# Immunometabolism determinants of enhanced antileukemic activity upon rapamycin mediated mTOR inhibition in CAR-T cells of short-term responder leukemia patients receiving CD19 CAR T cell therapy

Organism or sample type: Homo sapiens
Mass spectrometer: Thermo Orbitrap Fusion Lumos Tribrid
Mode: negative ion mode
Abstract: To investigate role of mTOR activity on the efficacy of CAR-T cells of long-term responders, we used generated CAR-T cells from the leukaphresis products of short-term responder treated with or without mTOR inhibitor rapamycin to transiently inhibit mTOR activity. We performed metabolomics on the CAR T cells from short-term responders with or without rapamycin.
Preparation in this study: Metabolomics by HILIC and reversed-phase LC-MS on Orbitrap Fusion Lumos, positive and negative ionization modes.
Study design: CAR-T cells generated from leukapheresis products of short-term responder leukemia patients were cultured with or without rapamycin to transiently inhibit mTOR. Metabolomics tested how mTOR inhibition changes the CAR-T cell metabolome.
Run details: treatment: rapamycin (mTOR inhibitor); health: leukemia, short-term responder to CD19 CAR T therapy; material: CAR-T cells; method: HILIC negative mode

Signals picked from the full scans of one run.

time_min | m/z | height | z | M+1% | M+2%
10.40 | 290.9689 | 9.8e4 | - | - | -
10.40 | 364.1144 | 8.4e4 | - | - | -
10.40 | 325.1844 | 5.1e4 | - | - | -
10.40 | 311.1688 | 4.8e4 | - | - | -
10.41 | 145.0506 | 3.8e5 | - | - | -
10.41 | 131.0350 | 2.0e5 | - | - | -
10.41 | 285.9999 | 1.8e5 | 1 | 9 | -
10.41 | 94.9807 | 1.7e5 | - | - | -
10.41 | 171.0663 | 1.4e5 | - | - | -
10.41 | 320.9972 | 8.8e4 | - | - | -
10.41 | 209.0796 | 7.2e4 | - | - | -
10.41 | 252.0102 | 7.2e4 | - | - | -
10.41 | 173.0819 | 7.1e4 | - | - | -
10.41 | 386.1054 | 6.6e4 | - | - | -
10.41 | 99.0088 | 6.4e4 | - | - | -
10.41 | 220.1097 | 6.3e4 | - | - | -
10.41 | 358.9461 | 5.6e4 | - | - | -
10.41 | 294.1792 | 5.3e4 | - | - | -
10.41 | 236.1054 | 5.2e4 | - | - | -
10.41 | 298.0861 | 5.2e4 | - | - | -
10.41 | 309.1710 | 4.9e4 | - | - | -
10.41 | 245.1031 | 4.3e4 | - | - | -
10.41 | 130.0509 | 4.2e4 | - | - | -
10.42 | 156.9973 | 3.8e5 | - | - | -
10.42 | 123.1157 | 3.0e5 | - | - | -
10.42 | 353.1025 | 2.3e5 | - | - | -
10.42 | 245.9837 | 1.3e5 | - | - | -
10.42 | 198.9903 | 1.1e5 | - | - | -
10.42 | 293.0811 | 8.5e4 | - | - | -
10.42 | 403.0003 | 7.9e4 | - | - | -
10.42 | 293.0491 | 7.6e4 | - | - | -
10.42 | 128.0353 | 6.8e4 | - | - | -
10.42 | 255.0722 | 6.5e4 | - | - | -
10.42 | 345.0156 | 6.1e4 | - | - | -
10.42 | 334.0135 | 5.5e4 | - | - | -
10.42 | 440.9493 | 4.6e4 | - | - | -
10.42 | 87.0088 | 4.7e5 | - | - | -
10.42 | 209.0995 | 4.1e5 | - | - | -
10.42 | 143.0348 | 3.8e5 | - | - | -
10.42 | 161.0455 | 3.3e5 | - | - | -
10.42 | 244.1461 | 2.5e5 | - | - | -
10.42 | 71.0138 | 2.4e5 | - | - | -
10.42 | 262.1567 | 1.8e5 | - | - | -
10.42 | 129.0558 | 1.6e5 | - | - | -
10.42 | 116.0717 | 1.4e5 | - | - | -
10.42 | 273.9786 | 1.2e5 | - | - | -
10.42 | 85.0295 | 9.1e4 | - | - | -
10.42 | 76.9700 | 7.5e4 | - | - | -
10.42 | 125.0244 | 4.9e4 | - | - | -
10.42 | 125.1191 | 4.8e4 | - | - | -
10.42 | 95.0139 | 4.2e4 | - | - | -
10.43 | 192.1094 | 2.4e5 | - | - | -
10.43 | 205.1188 | 1.2e5 | - | - | -
10.43 | 120.0166 | 7.0e4 | - | - | -
10.43 | 129.0194 | 6.1e4 | - | - | -
10.43 | 235.1216 | 4.3e4 | - | - | -
10.44 | 616.1418 | 3.3e5 | - | - | -
10.44 | 239.0773 | 2.7e5 | - | - | -
10.44 | 698.1448 | 2.3e5 | - | - | -
10.44 | 250.0867 | 1.9e5 | - | - | -
10.44 | 780.1484 | 1.2e5 | - | - | -
10.44 | 321.0803 | 1.1e5 | - | - | -
10.44 | 201.0200 | 8.3e4 | - | - | -
10.45 | 82.0032 | 1.6e5 | - | - | -
10.45 | 239.0597 | 9.5e4 | - | - | -
10.46 | 141.0306 | 5.0e5 | - | - | -
10.46 | 140.9968 | 2.3e5 | - | - | -
10.46 | 239.0707 | 9.0e4 | - | - | -
10.47 | 473.3306 | 1.5e5 | - | - | -
10.48 | 140.7868 | 2.9e5 | - | - | -
10.48 | 139.2338 | 2.2e5 | - | - | -
10.48 | 358.9948 | 1.9e5 | - | - | -
10.49 | 155.0326 | 4.1e5 | - | - | -
10.49 | 116.9725 | 3.9e5 | - | - | -
10.49 | 82.0033 | 3.7e5 | - | - | -
10.49 | 142.8331 | 2.1e5 | - | - | -
10.49 | 96.7584 | 1.7e5 | - | - | -
10.49 | 157.0119 | 1.6e5 | - | - | -
10.49 | 362.9825 | 1.3e5 | - | - | -
10.49 | 117.2575 | 1.2e5 | - | - | -
10.49 | 117.2596 | 1.0e5 | - | - | -
10.49 | 120.0384 | 1.0e5 | - | - | -
10.49 | 97.0268 | 8.6e4 | - | - | -
10.50 | 701.0240 | 4.5e5 | - | - | -
10.50 | 73.0295 | 4.4e5 | - | - | -
10.50 | 76.2557 | 2.9e5 | - | - | -
10.50 | 76.2571 | 2.4e5 | - | - | -
10.50 | 139.2359 | 2.3e5 | - | - | -
10.50 | 96.7564 | 2.2e5 | - | - | -
10.50 | 319.0386 | 1.9e5 | - | - | -
10.50 | 171.0276 | 1.9e5 | - | - | -
10.50 | 237.0355 | 9.4e4 | - | - | -
10.51 | 127.9966 | 3.2e5 | - | - | -
10.51 | 141.2470 | 2.0e5 | - | - | -
10.51 | 70.3379 | 2.0e5 | - | - | -
10.51 | 280.9788 | 1.4e5 | - | - | -
10.51 | 783.0261 | 1.3e5 | - | - | -
10.51 | 401.0415 | 1.3e5 | - | - | -
10.51 | 276.9918 | 1.3e5 | - | - | -
10.51 | 79.4505 | 1.1e5 | - | - | -
10.52 | 87.0088 | 4.6e5 | - | - | -
10.52 | 232.9789 | 1.3e5 | - | - | -
10.52 | 691.1986 | 8.6e4 | - | - | -
10.53 | 99.0063 | 1.0e5 | - | - | -
10.55 | 264.9917 | 9.4e4 | - | - | -
10.56 | 352.2129 | 5.9e4 | - | - | -
10.57 | 73.0295 | 4.6e5 | - | - | -
10.57 | 534.0233 | 3.8e5 | - | - | -
10.57 | 194.9887 | 2.8e5 | - | - | -
10.57 | 616.0264 | 2.5e5 | - | - | -
10.57 | 115.0401 | 1.6e5 | - | - | -
10.57 | 698.0300 | 1.5e5 | - | - | -
10.57 | 303.0339 | 1.2e5 | - | - | -
10.57 | 201.0200 | 1.2e5 | - | - | -
10.57 | 239.0597 | 1.1e5 | - | - | -
10.57 | 780.0335 | 8.9e4 | - | - | -
10.57 | 180.0377 | 8.2e4 | - | - | -
10.57 | 235.1213 | 7.7e4 | - | - | -
10.57 | 313.0785 | 5.8e4 | - | - | -
10.57 | 239.9701 | 5.4e4 | - | - | -
10.57 | 356.0005 | 5.1e4 | - | - | -
10.57 | 294.1793 | 4.1e4 | - | - | -
10.58 | 266.0816 | 3.2e5 | 1 | 12 | -
10.58 | 94.9807 | 2.3e5 | - | - | -
10.58 | 222.0302 | 1.5e5 | - | - | -
10.58 | 280.9974 | 1.5e5 | - | - | -
10.58 | 125.0068 | 1.4e5 | - | - | -
10.58 | 435.0103 | 1.4e5 | - | - | -
10.58 | 191.9949 | 1.4e5 | - | - | -
10.58 | 517.0135 | 1.1e5 | - | - | -
10.58 | 353.0073 | 9.6e4 | - | - | -
10.58 | 599.0173 | 7.3e4 | - | - | -
10.58 | 125.0045 | 6.9e4 | - | - | -
10.58 | 76.9700 | 6.9e4 | - | - | -
10.58 | 259.9821 | 5.3e4 | - | - | -
10.58 | 681.0201 | 5.0e4 | - | - | -
10.58 | 99.0452 | 4.9e4 | - | - | -
10.59 | 323.0445 | 2.3e5 | 1 | 15 | -
10.59 | 120.0166 | 9.0e4 | - | - | -
10.59 | 272.9997 | 6.4e4 | - | - | -
10.59 | 81.9531 | 4.1e4 | - | - | -
10.59 | 382.0666 | 4.1e4 | - | - | -
10.60 | 143.9912 | 4.5e5 | - | - | -
10.60 | 110.0248 | 2.3e5 | - | - | -
10.60 | 134.0473 | 5.1e4 | - | - | -
10.61 | 73.0295 | 4.6e5 | - | - | -
10.61 | 141.0117 | 3.4e5 | - | - | -
10.61 | 129.0193 | 1.5e5 | - | - | -
10.61 | 101.0244 | 1.4e5 | - | - | -
10.61 | 147.9465 | 6.6e4 | - | - | -
10.61 | 178.9838 | 5.5e4 | - | - | -
10.62 | 75.0088 | 3.2e5 | - | - | -
10.62 | 102.0197 | 6.2e4 | - | - | -
10.63 | 158.9391 | 1.7e5 | - | - | -
10.63 | 96.9763 | 9.5e4 | - | - | -
10.63 | 110.0248 | 3.2e5 | 1 | 6 | -
10.63 | 173.0567 | 3.2e5 | 1 | 8 | -
10.63 | 129.0193 | 1.5e5 | - | - | -
10.63 | 219.0622 | 1.5e5 | - | - | -
10.63 | 191.0674 | 1.4e5 | 1 | 8 | -
10.63 | 170.0071 | 1.2e5 | - | - | -
10.63 | 137.0359 | 7.0e4 | - | - | -
10.63 | 109.0408 | 6.1e4 | - | - | -
10.63 | 86.0248 | 5.5e4 | - | - | -
10.63 | 278.9974 | 5.4e4 | - | - | -
10.63 | 71.0251 | 5.0e4 | - | - | -
10.63 | 155.0462 | 4.3e4 | - | - | -
10.63 | 82.0298 | 4.3e4 | - | - | -
10.63 | 114.9362 | 4.3e4 | - | - | -
10.64 | 256.9611 | 1.6e5 | - | - | -
10.64 | 154.9474 | 1.5e5 | - | - | -
10.64 | 146.0458 | 9.4e4 | - | - | -
10.64 | 99.0088 | 7.2e4 | - | - | -
10.64 | 334.0134 | 6.9e4 | - | - | -
10.64 | 254.0630 | 6.5e4 | - | - | -
10.64 | 287.0497 | 6.5e4 | - | - | -
10.64 | 129.9758 | 6.1e4 | - | - | -
10.64 | 358.9463 | 6.0e4 | - | - | -
10.64 | 252.0101 | 5.3e4 | - | - | -
10.64 | 416.0169 | 4.9e4 | - | - | -
10.64 | 251.0886 | 4.5e4 | - | - | -
10.64 | 355.9955 | 4.4e4 | - | - | -
10.64 | 522.9526 | 4.2e4 | - | - | -
10.64 | 114.9204 | 4.2e4 | - | - | -
10.65 | 254.9610 | 1.9e5 | - | - | -
10.65 | 116.0353 | 1.6e5 | - | - | -
10.65 | 209.0334 | 1.2e5 | - | - | -
10.65 | 232.9789 | 1.2e5 | - | - | -
10.65 | 227.0440 | 6.9e4 | - | - | -
10.65 | 314.9281 | 5.9e4 | - | - | -
10.65 | 292.8914 | 5.1e4 | - | - | -
10.65 | 345.0157 | 4.2e4 | - | - | -
10.66 | 232.9247 | 3.0e5 | - | - | -
10.66 | 156.9909 | 1.3e5 | - | - | -
10.66 | 72.9931 | 1.2e5 | - | - | -
10.66 | 88.0040 | 1.0e5 | - | - | -
10.66 | 173.9574 | 8.4e4 | - | - | -
10.66 | 236.0538 | 8.1e4 | - | - | -
10.66 | 117.0194 | 7.8e4 | - | - | -
10.66 | 174.9545 | 6.8e4 | - | - | -
10.66 | 198.9908 | 5.4e4 | - | - | -
10.66 | 198.0384 | 5.3e4 | - | - | -
10.66 | 233.9242 | 5.1e4 | - | - | -
10.66 | 292.9459 | 5.0e4 | - | - | -
10.66 | 440.9493 | 4.5e4 | - | - | -
10.67 | 85.0044 | 4.7e5 | - | - | -
10.67 | 213.0129 | 1.7e5 | - | - | -
10.67 | 553.0421 | 1.1e5 | - | - | -
10.67 | 98.0248 | 1.1e5 | - | - | -
10.67 | 635.0452 | 6.3e4 | - | - | -
10.67 | 197.9632 | 5.2e4 | - | - | -
10.68 | 389.0357 | 4.1e5 | 1 | 14 | -
10.68 | 210.0383 | 3.1e5 | 1 | 8 | -
10.68 | 471.0386 | 2.2e5 | 1 | 14 | -
10.68 | 473.0480 | 1.9e5 | - | - | -
10.68 | 226.0329 | 1.0e5 | - | - | -
10.68 | 292.0415 | 5.4e4 | - | - | -
10.68 | 374.0447 | 4.8e4 | - | - | -
10.68 | 279.0599 | 4.7e4 | - | - | -
10.68 | 302.0005 | 4.7e4 | - | - | -
10.68 | 293.0171 | 4.1e4 | - | - | -
10.69 | 391.0452 | 3.6e5 | - | - | -
10.69 | 143.0263 | 2.4e5 | - | - | -
10.69 | 557.0611 | 7.6e4 | - | - | -
10.69 | 376.0543 | 7.0e4 | - | - | -
10.70 | 272.0690 | 4.4e5 | 1 | 10 | -
10.70 | 294.0511 | 1.7e5 | 1 | 10 | -
10.70 | 87.0088 | 1.1e5 | - | - | -
10.70 | 641.0749 | 9.7e4 | 1 | 26 | -
10.70 | 159.0663 | 9.5e4 | - | - | -
10.70 | 257.0193 | 6.5e4 | - | - | -
10.71 | 264.0718 | 3.2e5 | - | - | -
10.71 | 290.0038 | 2.7e5 | - | - | -
10.71 | 619.0927 | 2.3e5 | 1 | 19 | -
10.71 | 416.1030 | 1.6e5 | 1 | 17 | -
10.71 | 308.0359 | 1.6e5 | - | - | -
10.71 | 460.0672 | 1.5e5 | 1 | 16 | -
10.71 | 220.9697 | 1.3e5 | - | - | -
10.71 | 394.0196 | 9.5e4 | - | - | -
10.71 | 604.1013 | 6.9e4 | - | - | -
10.71 | 263.0656 | 6.3e4 | - | - | -
10.71 | 122.4873 | 5.7e4 | - | - | -
10.71 | 438.0850 | 5.5e4 | - | - | -
10.71 | 119.6261 | 5.3e4 | - | - | -
10.71 | 75.0421 | 4.7e4 | - | - | -
10.71 | 626.0833 | 4.5e4 | - | - | -
10.71 | 218.9428 | 4.4e4 | - | - | -
10.72 | 119.0323 | 5.1e5 | - | - | -
10.72 | 597.1106 | 2.6e5 | 1 | 19 | 6
10.72 | 76.0484 | 2.4e5 | 1 | 8 | -
10.72 | 648.0655 | 7.2e4 | - | - | -
10.72 | 101.0214 | 5.6e4 | - | - | -
10.72 | 305.0405 | 5.1e4 | - | - | -
10.73 | 431.0939 | 2.4e5 | 1 | 14 | -
10.73 | 118.0259 | 1.7e5 | - | - | -
10.73 | 575.1280 | 9.5e4 | - | - | -
10.73 | 325.0161 | 8.8e4 | - | - | -
10.73 | 286.0538 | 7.2e4 | - | - | -
10.73 | 452.0697 | 5.4e4 | - | - | -
10.73 | 372.0379 | 5.3e4 | - | - | -
10.74 | 475.0580 | 4.2e5 | 1 | 14 | -
10.74 | 261.0530 | 8.4e4 | 1 | 30 | -
10.74 | 407.0193 | 4.2e4 | - | - | -
10.75 | 204.0509 | 6.1e4 | - | - | -
10.76 | 391.0453 | 4.7e5 | 1 | 9 | -
10.76 | 473.0485 | 2.1e5 | 1 | 24 | -
10.76 | 295.0096 | 1.1e5 | - | - | -
10.76 | 557.0611 | 8.0e4 | - | - | -
10.76 | 228.0040 | 5.8e4 | - | - | -
10.76 | 241.0033 | 4.9e4 | - | - | -
10.76 | 211.0137 | 4.8e4 | - | - | -
10.77 | 389.0357 | 3.8e5 | 1 | 15 | -
10.77 | 555.0518 | 9.0e4 | - | - | -
10.77 | 293.0170 | 4.5e4 | - | - | -
10.78 | 98.9719 | 2.4e5 | - | - | -
10.78 | 471.0388 | 1.8e5 | 1 | 19 | -
10.78 | 72.9931 | 1.7e5 | - | - | -
10.78 | 553.0422 | 7.9e4 | 1 | 24 | -
10.78 | 250.9816 | 4.8e4 | - | - | -
10.79 | 75.0088 | 3.0e5 | - | - | -
10.79 | 116.9286 | 2.5e5 | - | - | -
10.79 | 237.0915 | 2.4e5 | 1 | 9 | -
10.80 | 96.9763 | 2.6e5 | - | - | -
10.80 | 141.0233 | 2.1e5 | - | - | -
10.80 | 115.0401 | 1.7e5 | - | - | -
10.80 | 156.9975 | 1.5e5 | - | - | -
10.80 | 174.9541 | 1.1e5 | - | - | -
10.80 | 116.9725 | 1.1e5 | - | - | -
10.80 | 194.9887 | 1.0e5 | - | - | -
10.80 | 292.9459 | 7.7e4 | - | - | -
10.80 | 310.9021 | 7.5e4 | 1 | 18 | -
10.80 | 208.9346 | 7.4e4 | - | - | -
10.80 | 236.9528 | 7.2e4 | - | - | -
10.80 | 234.9214 | 6.2e4 | - | - | -
10.80 | 198.9906 | 6.2e4 | - | - | -
10.80 | 119.9470 | 4.3e4 | - | - | -
10.81 | 196.9943 | 4.6e5 | - | - | -
10.81 | 232.9247 | 4.6e5 | - | - | -
10.81 | 87.0088 | 3.2e5 | 1 | 5 | -
10.81 | 469.0294 | 3.1e5 | 1 | 15 | -
10.81 | 143.9913 | 3.0e5 | - | - | -
10.81 | 256.9611 | 2.1e5 | - | - | -
10.81 | 154.9474 | 1.9e5 | - | - | -
10.81 | 291.0075 | 1.9e5 | - | - | -
10.81 | 254.9610 | 1.8e5 | - | - | -
10.81 | 94.9806 | 1.5e5 | - | - | -
10.81 | 551.0328 | 1.5e5 | 1 | 14 | -
10.81 | 232.9789 | 1.5e5 | - | - | -
10.81 | 373.0106 | 1.4e5 | - | - | -
10.81 | 221.0307 | 1.3e5 | - | - | -
10.81 | 358.9462 | 1.1e5 | - | - | -
10.81 | 173.9575 | 1.0e5 | 1 | 14 | -
10.81 | 157.9707 | 9.2e4 | - | - | -
10.81 | 440.9493 | 8.8e4 | - | - | -
10.81 | 314.9281 | 8.8e4 | 1 | 17 | -
10.81 | 209.0043 | 7.8e4 | - | - | -
10.81 | 455.0139 | 7.1e4 | - | - | -
10.81 | 276.9430 | 7.1e4 | - | - | -
10.81 | 197.9632 | 6.7e4 | - | - | -
10.81 | 154.9962 | 6.3e4 | - | - | -
10.81 | 336.9642 | 6.1e4 | - | - | -
10.81 | 334.9386 | 5.9e4 | - | - | -
10.81 | 299.0063 | 5.2e4 | - | - | -
10.81 | 522.9525 | 4.7e4 | - | - | -
10.81 | 197.9938 | 4.5e4 | - | - | -
10.81 | 264.9917 | 4.4e4 | - | - | -
10.81 | 278.0004 | 4.4e4 | - | - | -
10.81 | 633.0363 | 4.3e4 | - | - | -
10.81 | 537.0170 | 4.3e4 | - | - | -
10.81 | 278.9976 | 4.2e4 | - | - | -
10.81 | 121.0298 | 1.5e5 | - | - | -
10.81 | 292.8916 | 8.7e4 | - | - | -
10.81 | 233.9242 | 7.6e4 | - | - | -
10.81 | 76.9700 | 4.8e4 | - | - | -
10.81 | 370.8689 | 4.3e4 | - | - | -
10.82 | 85.0044 | 3.7e5 | - | - | -
10.82 | 141.0249 | 1.6e5 | - | - | -
10.82 | 222.0554 | 1.1e5 | - | - | -
10.82 | 141.0301 | 4.9e4 | - | - | -
10.83 | 391.0451 | 2.2e5 | - | - | -
10.83 | 141.0117 | 1.6e5 | - | - | -
10.84 | 287.0600 | 3.3e5 | 1 | 10 | -
10.84 | 483.1022 | 2.4e5 | - | - | -
10.84 | 421.0715 | 2.0e5 | - | - | -
10.84 | 505.0843 | 1.6e5 | - | - | -
10.84 | 419.0622 | 1.2e5 | - | - | -
10.84 | 76.0483 | 9.9e4 | - | - | -
10.84 | 295.0098 | 9.8e4 | - | - | -
10.84 | 453.0759 | 7.2e4 | - | - | -
10.84 | 217.0267 | 5.8e4 | - | - | -
10.85 | 75.0088 | 2.3e5 | - | - | -
10.85 | 264.0719 | 8.8e4 | - | - | -
10.85 | 257.0192 | 6.6e4 | - | - | -
10.85 | 679.1454 | 6.6e4 | - | - | -
10.85 | 338.0641 | 5.0e4 | - | - | -
10.85 | 220.9698 | 4.5e4 | - | - | -
10.86 | 513.1285 | 4.3e5 | - | - | -
10.86 | 290.0037 | 3.4e5 | - | - | -
10.86 | 119.0322 | 2.8e5 | - | - | -
10.86 | 535.1108 | 2.6e5 | - | - | -
10.86 | 118.0258 | 9.2e4 | - | - | -
10.86 | 261.0530 | 9.0e4 | - | - | -
10.86 | 316.0825 | 7.2e4 | - | - | -
10.86 | 175.0570 | 5.6e4 | - | - | -
10.86 | 512.1244 | 4.8e4 | - | - | -
10.86 | 687.1885 | 4.6e4 | - | - | -
10.86 | 731.1532 | 4.5e4 | - | - | -
10.87 | 116.9286 | 2.8e5 | - | - | -
10.87 | 294.1002 | 1.1e5 | - | - | -
10.87 | 709.1715 | 8.6e4 | - | - | -
10.87 | 258.0303 | 8.6e4 | - | - | -
10.87 | 371.0988 | 6.9e4 | - | - | -
10.87 | 150.8156 | 5.7e4 | - | - | -
10.88 | 324.1275 | 3.3e5 | - | - | -
10.88 | 105.0743 | 2.2e5 | - | - | -
10.88 | 87.0637 | 1.8e5 | - | - | -
10.88 | 229.0482 | 1.6e5 | - | - | -
10.88 | 542.1516 | 1.4e5 | - | - | -
10.88 | 99.0087 | 9.4e4 | - | - | -
10.88 | 363.0871 | 7.7e4 | - | - | -
10.88 | 349.1171 | 7.3e4 | - | - | -
10.88 | 402.0331 | 5.2e4 | - | - | -
10.88 | 559.1243 | 5.1e4 | - | - | -
10.88 | 85.0481 | 4.9e4 | - | - | -
10.88 | 327.1351 | 4.9e4 | - | - | -
10.88 | 293.0117 | 4.4e4 | - | - | -
10.89 | 368.0914 | 4.8e5 | - | - | -
10.89 | 346.1095 | 4.4e5 | - | - | -
10.89 | 233.0739 | 4.2e5 | - | - | -
10.89 | 172.0494 | 3.3e5 | - | - | -
10.89 | 739.1976 | 2.2e5 | - | - | -
10.89 | 250.9960 | 1.5e5 | - | - | -
10.89 | 287.0456 | 1.4e5 | - | - | -
10.89 | 761.1804 | 1.3e5 | - | - | -
10.89 | 291.0794 | 1.3e5 | - | - | -
10.89 | 385.0687 | 1.3e5 | - | - | -
10.89 | 133.0602 | 1.2e5 | - | - | -
10.89 | 149.0644 | 1.1e5 | - | - | -
10.89 | 209.0293 | 9.9e4 | - | - | -
10.89 | 564.1339 | 9.2e4 | - | - | -
